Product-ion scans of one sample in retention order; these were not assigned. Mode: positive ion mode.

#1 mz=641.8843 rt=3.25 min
ProductMz,abundance
130.0520,48
147.0784,206
173.1311,140
201.1269,78
216.1023,52
216.1392,52
227.1071,91
244.1328,999
245.1368,116
398.2091,35
416.2239,31
503.2569,47

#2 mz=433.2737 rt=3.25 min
ProductMz,abundance
74.0625,58
86.0968,171
119.0510,82
128.1083,63
129.1057,67
132.1030,116
136.0793,80
147.0451,403
173.1308,999
174.1332,96
187.1450,84
197.1341,49
201.1248,192
204.1050,223
215.1461,97
233.1539,239
243.1399,60
292.2058,93

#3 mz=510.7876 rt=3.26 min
ProductMz,abundance
102.0564,84
110.0725,286
115.0876,93
132.1031,83
155.0949,198
201.1263,79
226.1220,196
249.1028,105
266.1295,414
299.1771,70
305.1412,128
323.1525,379
338.1411,77
355.1672,147
408.2428,350
409.2452,77
436.2384,999
437.2415,248

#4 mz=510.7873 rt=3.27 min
ProductMz,abundance
72.0813,75
86.0975,73
102.0563,98
110.0726,316
115.0880,121
132.1033,92
155.0947,220
226.1225,206
249.1034,134
266.1295,462
299.1771,78
305.1424,137
323.1523,400
355.1674,134
408.2427,345
409.2451,80
436.2389,999
437.2416,274

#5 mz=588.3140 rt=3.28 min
ProductMz,abundance
70.0663,75
120.0817,68
166.0886,297
169.1362,824
170.1390,85
181.0997,165
197.1317,680
198.1354,76
199.1108,35
209.0953,218
263.1438,999
264.1467,161
298.1822,43
326.1772,599
327.1799,101
374.1775,105
392.1893,101
588.3144,242

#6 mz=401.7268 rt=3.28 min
ProductMz,abundance
70.0659,165
86.0976,432
102.0565,212
110.0729,159
120.0823,999
129.1042,463
146.1187,351
147.1148,198
177.1046,359
197.1345,159
226.1587,440
241.1339,661
244.1694,296
258.1596,298
269.1280,192
286.1559,509
371.2479,409
399.2451,202

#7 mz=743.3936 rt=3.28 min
ProductMz,abundance
143.1199,411
171.1154,137
200.1070,246
201.0910,271
218.1177,284
233.1322,999
234.1355,148
261.1277,409
363.1816,125
428.2588,152
444.7144,116
528.2783,169
528.7791,115
613.8141,125
614.3142,123
658.3382,627
658.8398,561
659.3406,245

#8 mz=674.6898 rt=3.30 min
ProductMz,abundance
84.0459,344
86.0979,472
102.0561,365
110.0720,591
129.1039,620
132.0785,354
132.1039,812
197.1312,460
201.1091,703
229.1047,929
243.1172,532
243.1373,999
419.2096,434
437.2251,471
508.2598,514
511.2688,445
625.3129,401
636.3231,523

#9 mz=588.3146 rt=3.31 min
ProductMz,abundance
70.0660,103
120.0834,90
166.0886,328
169.1368,861
170.1402,126
181.1012,150
197.1319,604
198.1354,88
199.1094,46
209.0947,253
258.1497,78
263.1434,999
264.1473,126
326.1768,474
327.1790,122
374.1793,84
392.1910,119
588.3154,211

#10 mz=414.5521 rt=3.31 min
ProductMz,abundance
70.0663,186
84.0455,266
86.0971,418
88.0404,166
110.0725,962
120.0821,181
129.1046,731
136.0412,208
139.0521,197
157.0633,202
176.1209,196
181.0636,461
197.1316,210
199.0743,178
217.0864,404
226.1231,251
235.1215,254
263.1437,999

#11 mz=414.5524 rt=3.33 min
ProductMz,abundance
70.0658,266
84.0446,355
84.0810,209
86.0984,432
88.0406,208
110.0729,999
120.0828,452
129.1036,731
139.0516,230
166.0629,213
176.1206,356
181.0628,383
197.1322,311
199.0741,222
217.0850,378
224.1812,204
226.1234,234
263.1422,782

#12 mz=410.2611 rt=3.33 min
ProductMz,abundance
70.0655,138
72.0818,137
84.0816,199
86.0972,131
118.0869,126
129.1038,793
136.0775,999
230.1550,472
233.1322,408
254.1555,343
256.1709,213
270.1854,159
281.1559,128
311.2130,237
325.2270,131
329.2239,410
353.2237,197
369.2548,226

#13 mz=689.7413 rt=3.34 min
ProductMz,abundance
86.0980,71
129.1030,146
130.0502,81
147.0790,228
173.1309,247
174.1339,65
201.1277,137
226.1235,175
227.1058,81
244.1330,999
245.1366,122
354.2230,117
425.2570,97
441.6818,115
470.7877,69
503.2628,65
514.7924,70
524.3273,107

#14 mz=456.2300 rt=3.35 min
ProductMz,abundance
70.0663,143
84.0821,118
104.0545,89
120.0832,101
129.1041,999
136.0778,126
140.0727,103
167.0844,793
185.0953,676
217.1374,423
226.1595,592
227.1630,89
233.0999,394
245.1336,134
293.1554,95
310.1820,395
407.2384,446
408.2398,119

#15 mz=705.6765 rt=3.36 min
ProductMz,abundance
84.0459,180
101.0723,240
102.0561,165
110.0732,187
129.0672,229
167.0840,145
195.0804,221
213.0904,251
231.1017,399
240.1030,360
241.0874,340
245.0817,135
257.1292,148
259.0980,144
263.1435,999
264.1485,175
369.1487,279
400.2069,205

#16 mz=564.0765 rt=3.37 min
ProductMz,abundance
70.0666,203
86.0976,952
104.0542,263
129.1034,474
130.0705,195
132.1048,336
157.1356,178
171.1165,319
175.0926,719
181.1014,205
187.1482,301
199.1094,239
203.0887,999
215.1435,267
226.1589,232
233.1535,469
316.1723,239
329.1862,290

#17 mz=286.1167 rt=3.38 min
ProductMz,abundance
107.0868,44
117.0715,32
123.0455,81
124.0536,41
135.0823,276
136.0873,31
139.0236,32
141.0028,66
149.0623,106
151.0605,70
155.0186,89
163.0782,999
164.0856,857
165.0891,88
169.0708,42
179.0554,62
197.0666,524
198.0696,40

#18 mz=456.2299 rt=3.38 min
ProductMz,abundance
70.0658,122
84.0817,123
104.0543,119
120.0816,136
129.1041,999
136.0773,155
140.0727,116
167.0840,834
168.0850,109
185.0955,573
217.0452,230
217.1380,497
226.1589,599
233.1006,343
293.1525,124
310.1816,365
407.2376,351
408.2434,130

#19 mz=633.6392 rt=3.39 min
ProductMz,abundance
86.0978,240
104.0537,210
120.0828,232
129.1038,516
153.0684,325
157.1363,372
159.0618,207
170.0952,999
185.1312,232
201.0735,152
218.0996,938
228.1396,168
229.0691,200
246.0955,631
258.0954,164
283.0802,257
313.1939,212
317.1341,484

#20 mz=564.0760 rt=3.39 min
ProductMz,abundance
70.0668,190
74.0609,141
86.0974,704
104.0538,223
129.1034,356
130.0703,204
132.1051,392
171.1174,218
175.0933,839
181.0985,288
187.1466,205
199.1128,324
203.0878,999
215.1421,169
226.1591,156
233.1531,243
294.1873,145
316.1754,180

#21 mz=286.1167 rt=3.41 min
ProductMz,abundance
107.0858,65
117.0719,48
123.0456,100
124.0544,57
135.0827,341
136.0872,32
141.0028,63
149.0621,134
151.0585,80
155.0181,87
163.0780,999
164.0856,938
165.0905,84
169.0719,54
179.0549,59
197.0670,453
198.0726,38

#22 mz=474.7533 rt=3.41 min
ProductMz,abundance
84.0457,150
86.0976,473
120.0825,697
132.0793,128
157.1361,999
166.0891,390
185.1317,314
216.1014,424
226.0857,286
228.1393,325
231.1168,135
244.0974,668
276.1392,161
277.1249,237
299.1783,376
328.1352,215
357.1838,260
428.2229,303

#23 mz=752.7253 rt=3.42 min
ProductMz,abundance
86.0967,231
102.0562,238
136.0772,891
165.0572,458
182.0842,999
229.1062,271
243.1137,331
253.1240,785
258.1132,288
409.2282,226
437.2195,252
508.2616,269
587.6414,273
625.3127,324
630.9927,310
681.8583,284
710.3715,408
710.8713,285

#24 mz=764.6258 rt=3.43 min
ProductMz,abundance
84.0457,147
84.0823,163
101.0728,166
110.0724,165
129.1039,432
240.1033,137
240.1381,104
245.0815,98
257.1297,91
263.1444,999
264.1484,157
382.1951,115
400.2050,172
615.3262,94
739.8802,109
740.1287,149
740.3833,126
764.6254,435

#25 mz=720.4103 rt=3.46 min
ProductMz,abundance
84.0453,233
86.0973,216
101.0726,304
129.1039,484
173.1310,999
183.1510,218
198.1246,277
200.1050,784
201.0899,724
201.1257,500
216.1024,251
218.1154,478
226.1218,678
243.1402,260
354.2194,548
425.2599,429
470.7813,251
524.3275,410

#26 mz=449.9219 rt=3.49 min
ProductMz,abundance
70.0658,270
72.0812,260
84.0817,200
120.0815,902
129.1030,999
141.1022,153
143.1185,410
169.0995,178
171.1140,149
186.1263,529
199.1095,633
217.1359,890
227.1055,883
240.1360,148
245.1302,381
258.1481,281
276.1577,187
326.1762,282

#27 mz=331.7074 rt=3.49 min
ProductMz,abundance
86.0972,525
110.0252,187
112.0869,202
113.1080,306
120.0814,383
141.1034,574
155.1181,289
166.0883,310
175.1208,516
183.1142,192
183.1387,167
185.1050,152
200.1412,200
253.1691,618
263.1426,190
288.2061,999
305.1653,593
322.1923,786

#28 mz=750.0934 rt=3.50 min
ProductMz,abundance
169.1354,950
185.1674,999
197.1308,565
198.1271,218
200.1056,520
201.0896,534
213.1619,570
218.1169,422
226.1217,716
310.2155,224
354.2188,422
425.2554,597
436.2359,180
524.3259,421
525.3315,188
621.3796,277
706.3694,213
720.4479,200

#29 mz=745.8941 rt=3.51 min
ProductMz,abundance
169.1349,836
185.1663,903
197.1315,399
200.1048,437
201.0886,383
213.1611,394
226.1217,618
244.0955,370
246.1487,342
266.1277,346
354.2188,356
355.1671,263
395.7008,352
408.2413,283
425.2562,400
436.2353,999
437.2376,341
524.3250,398

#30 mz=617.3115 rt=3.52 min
ProductMz,abundance
101.0715,325
120.0811,350
132.1031,596
169.1354,999
197.1302,864
216.1006,383
217.1355,412
219.1366,939
245.1311,359
326.1747,921
327.1750,349
328.1717,354
346.1810,334
371.1965,361
423.2299,353
475.2239,344
540.0121,287
570.2981,335

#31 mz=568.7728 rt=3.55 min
ProductMz,abundance
127.0873,168
141.1033,195
155.0832,274
169.0986,204
186.1256,970
201.1257,275
214.1206,143
256.1321,111
266.1527,153
284.1276,999
285.1295,144
312.1602,265
330.1697,100
369.2177,247
397.2131,362
398.2172,106
413.2276,98
496.2836,118

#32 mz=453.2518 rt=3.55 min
ProductMz,abundance
86.0970,607
102.0557,430
120.0816,532
129.1023,302
157.0625,459
171.0767,340
175.1196,503
181.0618,418
199.0721,471
200.1416,719
216.0994,722
226.0835,322
244.0952,517
253.1692,560
288.2080,462
305.1638,720
322.1911,961
435.2768,999

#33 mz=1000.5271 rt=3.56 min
ProductMz,abundance
189.0874,581
199.1089,386
203.0865,692
204.0873,423
219.1364,857
274.0974,614
306.1713,516
500.2432,567
707.7249,595
708.0593,450
708.3904,477
769.4362,464
797.9456,576
798.4419,517
860.1333,681
860.4696,999
860.7996,649
861.1356,409

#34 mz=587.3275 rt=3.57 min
ProductMz,abundance
86.0970,105
110.0720,179
155.0938,128
175.1205,210
226.1213,182
228.1371,95
244.0955,149
266.1276,311
271.1797,95
305.1391,90
323.1502,276
355.1657,141
358.1406,89
395.7007,104
408.2407,291
436.2361,999
437.2386,239
515.3365,138

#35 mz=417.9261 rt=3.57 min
ProductMz,abundance
70.0655,142
84.0811,109
86.0970,108
112.0894,97
129.1031,891
136.0765,999
137.0802,106
210.1639,99
230.1531,396
233.1313,205
235.1474,195
239.1527,335
254.1537,168
256.1710,259
261.1259,115
275.1534,164
311.2109,155
329.2224,355

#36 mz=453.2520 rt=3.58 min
ProductMz,abundance
86.0975,397
110.0720,999
143.1181,256
146.1184,219
155.0938,183
171.0779,201
175.1218,398
200.1413,174
216.1014,167
217.0439,297
249.1026,169
266.1284,345
288.2076,265
305.1427,252
322.1899,170
323.1500,330
400.6761,261
435.2815,195

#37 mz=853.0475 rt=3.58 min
ProductMz,abundance
101.0715,137
120.0819,673
165.1035,298
257.1291,103
259.1096,166
263.1422,999
264.1461,134
274.0941,103
276.1370,324
328.1277,152
345.1574,116
400.2065,212
456.1823,114
474.2047,104
820.0565,131
820.3892,240
820.7181,174
853.0483,522

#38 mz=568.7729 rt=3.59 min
ProductMz,abundance
86.0970,126
129.1036,110
141.1034,159
155.0820,270
169.1005,123
186.1258,843
187.1311,147
201.1270,264
229.1211,112
256.1303,135
284.1274,999
285.1303,153
300.1615,126
312.1593,297
330.1707,133
369.2162,277
397.2158,514
496.2837,136

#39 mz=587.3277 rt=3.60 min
ProductMz,abundance
86.0968,139
102.0554,106
110.0720,229
155.0938,149
175.1206,245
226.1213,174
228.1364,109
244.0952,178
266.1279,357
271.1798,113
323.1504,331
355.1651,145
358.1406,98
395.7012,99
408.2402,288
436.2359,999
437.2387,243
515.3358,143

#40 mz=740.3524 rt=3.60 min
ProductMz,abundance
70.0656,84
104.0531,97
129.1032,112
159.0930,261
183.1511,574
184.1535,82
188.0723,999
189.0755,148
205.0995,579
211.1462,541
212.1482,88
256.0957,121
318.1852,264
407.1984,77
415.2392,885
416.2431,209
581.7639,128
582.2661,91

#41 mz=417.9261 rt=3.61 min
ProductMz,abundance
70.0656,125
84.0806,137
129.1028,643
136.0774,999
137.0796,124
185.1055,125
230.1537,414
233.1311,224
235.1463,109
239.1517,336
254.1537,172
256.1703,196
275.1515,186
321.1603,123
325.2296,96
329.2225,307
338.1915,98
341.2560,98

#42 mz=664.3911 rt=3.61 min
ProductMz,abundance
86.0968,385
171.1141,147
187.0729,141
199.1823,999
200.1855,140
227.1776,480
229.0946,116
260.2004,78
284.2005,293
300.1592,392
374.2450,127
385.2492,150
413.2446,276
471.2635,95
488.2884,253
587.3591,112
658.3962,92
664.3895,107

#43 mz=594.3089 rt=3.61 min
ProductMz,abundance
70.0656,227
102.0553,111
104.0535,195
110.0708,111
120.0814,112
129.1031,282
136.0762,229
169.1346,260
173.0943,344
201.0886,385
217.1355,150
226.1577,554
231.1264,161
263.1419,999
264.1450,165
266.1643,142
314.1211,152
332.1302,113

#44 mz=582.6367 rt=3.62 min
ProductMz,abundance
70.0659,176
110.0719,387
120.0815,186
129.1031,239
136.0766,131
169.1353,242
197.1307,123
217.1357,118
226.1575,307
263.1422,999
264.1455,156
266.1642,190
267.1526,206
295.1476,171
326.1754,131
377.1983,133
395.2086,161
526.2513,142

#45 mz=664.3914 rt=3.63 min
ProductMz,abundance
86.0972,458
159.0770,107
171.1139,150
187.0739,166
199.1828,999
200.1851,118
227.1780,477
229.0961,123
284.2007,319
300.1589,380
374.2450,112
385.2490,143
413.2449,244
471.2637,102
488.2889,316
587.3594,131
658.3964,109
664.3934,126

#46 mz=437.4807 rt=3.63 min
ProductMz,abundance
70.0659,342
84.0812,155
102.0555,158
110.0721,999
120.0811,548
129.1030,662
136.0765,573
169.1347,192
217.1359,234
226.1570,534
254.1519,192
263.1418,252
266.1643,282
274.1570,272
320.1682,188
371.6935,185
377.1972,249
395.2096,306

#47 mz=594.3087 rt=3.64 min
ProductMz,abundance
70.0654,274
102.0556,153
104.0533,187
110.0723,145
120.0816,111
129.1028,330
136.0776,236
155.0846,145
169.1353,250
173.0941,285
201.0882,320
217.1354,134
226.1573,588
231.1260,154
263.1422,999
264.1450,124
266.1650,140
314.1217,154

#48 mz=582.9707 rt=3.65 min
ProductMz,abundance
70.0660,215
110.0718,514
129.1032,279
136.0764,169
166.0885,106
169.1348,289
181.0988,101
197.1302,130
217.1360,126
226.1576,326
263.1421,999
264.1454,158
266.1643,244
326.1750,143
371.6947,103
377.1962,156
395.2086,194
526.2495,151

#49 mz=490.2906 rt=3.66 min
ProductMz,abundance
86.0973,104
115.0864,86
120.0816,999
121.0852,96
129.1036,54
130.0872,50
136.0764,95
147.1140,99
191.1198,295
198.1247,128
219.1152,169
226.1210,460
227.1249,72
260.2009,73
264.1375,75
292.1352,55
389.1867,232
423.2661,99

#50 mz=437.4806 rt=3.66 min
ProductMz,abundance
70.0654,402
84.0437,144
110.0719,999
120.0816,454
129.1028,534
136.0759,440
155.0943,149
169.1360,184
217.1383,210
226.1566,482
240.1318,170
254.1535,194
263.1405,244
266.1645,215
274.1552,201
371.6915,186
377.1982,258
395.2089,251

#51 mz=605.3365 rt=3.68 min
ProductMz,abundance
86.0971,112
127.0869,115
129.1033,182
136.0765,999
155.0833,329
169.1349,103
173.0937,106
175.1209,135
181.0988,401
183.1508,159
201.0895,119
217.1359,124
226.1575,196
240.1736,105
268.1682,196
292.1317,130
351.2072,149
530.3483,163

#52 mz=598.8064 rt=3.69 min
ProductMz,abundance
70.0652,363
110.0723,999
129.1024,671
132.1026,732
136.0766,486
169.1343,582
197.1306,367
217.1354,893
219.1363,728
226.1572,791
245.1308,544
266.1636,566
326.1750,370
328.1692,437
371.6941,377
395.2089,472
526.2500,473
579.7977,397

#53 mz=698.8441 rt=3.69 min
ProductMz,abundance
102.0550,217
120.0813,311
132.1022,462
136.0764,258
169.1353,205
173.1298,214
197.1301,294
199.0740,188
216.1019,329
219.1369,999
245.1314,212
261.1261,366
326.1752,477
329.1822,188
360.1969,220
475.2254,333
489.2408,544
490.2386,213

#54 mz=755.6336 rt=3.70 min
ProductMz,abundance
86.0981,237
132.1030,650
136.0776,261
166.0873,330
169.1346,239
173.0961,257
173.1309,495
201.0882,512
201.1252,253
216.1013,374
217.1344,545
219.1364,999
226.1568,519
245.1315,358
314.1220,251
326.1758,258
328.1685,369
332.1312,226

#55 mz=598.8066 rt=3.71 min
ProductMz,abundance
84.0452,334
102.0558,362
110.0720,999
129.1031,642
132.1024,624
136.0769,398
169.1357,436
203.1053,324
217.1358,788
219.1360,746
226.1570,777
231.1012,352
245.1315,547
266.1638,583
328.1710,360
377.1989,340
395.2079,494
526.2488,478

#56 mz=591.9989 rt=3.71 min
ProductMz,abundance
86.0967,108
102.0554,145
110.0721,268
115.0875,107
155.0941,126
226.1212,168
228.1370,116
244.0948,190
266.1277,388
302.2206,94
323.1487,300
331.1805,90
355.1660,171
395.7029,113
408.2404,316
436.2351,999
437.2374,255
529.3527,132

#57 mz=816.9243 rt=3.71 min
ProductMz,abundance
166.0876,299
183.1511,369
211.1463,311
233.1305,425
247.0765,227
261.1278,220
284.1265,292
339.2063,999
344.1309,417
347.1760,386
365.1857,381
410.2448,351
575.3251,859
585.2759,200
656.3141,296
657.3484,181
731.8688,293
732.3701,280

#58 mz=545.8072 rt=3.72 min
ProductMz,abundance
70.0657,145
120.0809,306
143.1186,326
171.1139,141
199.1099,275
204.1368,294
217.1356,999
218.1391,144
227.1047,791
245.1309,359
326.1750,473
338.6912,159
351.2063,415
374.1745,129
450.2757,181
460.7525,153
461.2545,125
473.2437,135

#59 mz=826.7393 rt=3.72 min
ProductMz,abundance
166.0877,466
173.0942,594
183.1510,451
189.1255,891
227.1050,791
228.1355,470
296.1298,440
324.1596,685
326.1756,531
329.1845,465
339.2064,999
340.2081,669
540.2992,423
575.3224,592
576.3312,606
577.3298,755
595.2808,627
693.2557,602

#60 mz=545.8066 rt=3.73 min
ProductMz,abundance
70.0663,157
120.0818,346
143.1184,328
147.1158,148
171.1131,152
199.1088,369
204.1367,357
217.1356,999
218.1389,181
227.1050,884
245.1320,393
326.1755,467
338.6923,146
351.2073,496
445.2491,125
450.2766,180
460.7536,183
461.2532,152

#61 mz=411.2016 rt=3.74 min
ProductMz,abundance
70.0659,120
84.0452,134
101.0706,160
120.0815,999
121.0855,85
145.0280,140
147.0448,89
153.0655,107
155.0803,81
166.0875,496
171.0779,516
177.0586,212
183.1506,775
184.1541,93
211.1447,185
219.0809,500
247.0769,101
339.2062,135

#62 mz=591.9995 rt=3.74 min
ProductMz,abundance
86.0968,166
110.0720,272
115.0879,121
155.0968,141
212.1293,132
226.1201,289
244.0971,153
266.1261,390
302.2222,130
311.1996,133
323.1494,349
355.1644,158
395.7037,157
408.2404,311
436.2357,999
437.2359,290
529.3495,166
545.7599,121

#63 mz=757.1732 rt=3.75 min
ProductMz,abundance
101.0708,204
120.0809,595
129.1032,153
166.0882,999
167.0898,158
173.1297,647
198.1256,221
201.1255,293
216.0986,221
226.1213,452
237.1250,490
347.1736,168
354.2204,299
425.2555,169
524.3262,220
730.4177,285
732.4458,149
732.9418,216

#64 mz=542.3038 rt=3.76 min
ProductMz,abundance
70.0655,88
84.0814,67
120.0814,999
121.0849,99
129.1029,257
141.1029,124
147.1137,67
169.0989,130
186.1261,85
199.1094,228
217.1357,283
219.1510,445
220.1543,78
227.1047,339
234.1471,137
245.1313,103
247.1468,180
326.1742,110

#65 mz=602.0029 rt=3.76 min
ProductMz,abundance
70.0650,176
110.0720,119
120.0812,514
129.1028,326
143.1189,406
171.1137,186
186.1256,139
199.1092,423
217.1356,999
218.1401,127
227.1051,708
240.1365,139
245.1308,344
326.1732,373
374.1761,123
544.9644,144
545.2997,178
545.6343,125

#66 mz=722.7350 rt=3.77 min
ProductMz,abundance
120.0810,870
141.1032,110
169.0971,194
199.1088,128
217.1345,379
219.1514,999
220.1555,132
227.1055,325
234.1452,184
245.1305,147
247.1471,596
248.1491,125
318.1843,164
326.1747,210
347.2337,99
617.0119,106
640.3553,145
640.6924,144

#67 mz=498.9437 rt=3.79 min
ProductMz,abundance
70.0656,83
120.0812,999
121.0846,90
129.1028,283
141.1030,143
169.0982,143
186.1254,159
199.1098,151
217.1357,276
219.1513,408
220.1544,65
227.1050,280
245.1306,105
247.1464,172
258.1470,87
326.1746,104
461.2771,101
467.2610,73

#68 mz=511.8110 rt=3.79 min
ProductMz,abundance
70.0656,217
86.0969,447
136.0765,692
185.1664,961
233.1308,999
234.1339,158
235.1459,326
239.1521,306
261.1259,607
275.1531,143
295.1678,176
402.2172,212
405.7335,674
406.2352,346
434.2444,256
437.2545,148
451.2708,167
499.2704,167

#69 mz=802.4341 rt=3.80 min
ProductMz,abundance
228.1363,263
244.0953,349
245.1886,203
266.1274,263
355.1662,202
358.1398,215
395.7005,332
408.2391,236
436.2349,999
437.2380,229
445.2353,284
471.2249,213
623.3210,356
623.8226,261
680.3433,200
736.8859,423
737.3875,383
790.3924,398

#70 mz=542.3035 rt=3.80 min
ProductMz,abundance
84.0804,69
120.0812,999
121.0841,108
129.1027,240
141.1027,118
147.1138,66
169.0989,135
186.1252,95
199.1089,210
201.1256,77
217.1348,274
219.1514,435
220.1534,68
227.1043,320
234.1459,102
245.1315,100
247.1469,199
326.1738,92

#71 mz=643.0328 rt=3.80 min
ProductMz,abundance
86.0963,160
136.0762,999
155.0823,282
175.1204,169
183.1508,280
211.1456,157
240.1728,120
249.1622,589
250.1646,106
266.1164,182
268.1681,255
277.1570,123
310.2153,120
351.2061,314
379.2014,142
464.7598,222
465.2606,111
530.3454,230

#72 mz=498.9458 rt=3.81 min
ProductMz,abundance
70.0659,82
120.0817,999
121.0848,93
129.1036,260
141.1033,128
169.0987,136
186.1259,139
199.1099,131
217.1363,236
219.1520,342
220.1552,60
227.1059,254
245.1315,98
247.1475,125
258.1478,72
326.1753,94
461.2787,87
467.2621,53

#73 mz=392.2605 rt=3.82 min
ProductMz,abundance
86.0970,149
120.0818,999
121.0852,91
233.1680,200
234.1712,32
245.1891,59

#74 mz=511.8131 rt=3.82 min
ProductMz,abundance
70.0673,259
86.0966,556
120.0828,219
136.0765,861
185.1671,999
186.1702,243
233.1306,773
234.1367,215
235.1465,412
239.1520,271
261.1254,687
295.1712,187
405.7335,612
406.2363,308
434.2476,211
437.2603,274
451.2785,209
499.2752,191

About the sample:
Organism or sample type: Mus musculus
MS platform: impact
Preparation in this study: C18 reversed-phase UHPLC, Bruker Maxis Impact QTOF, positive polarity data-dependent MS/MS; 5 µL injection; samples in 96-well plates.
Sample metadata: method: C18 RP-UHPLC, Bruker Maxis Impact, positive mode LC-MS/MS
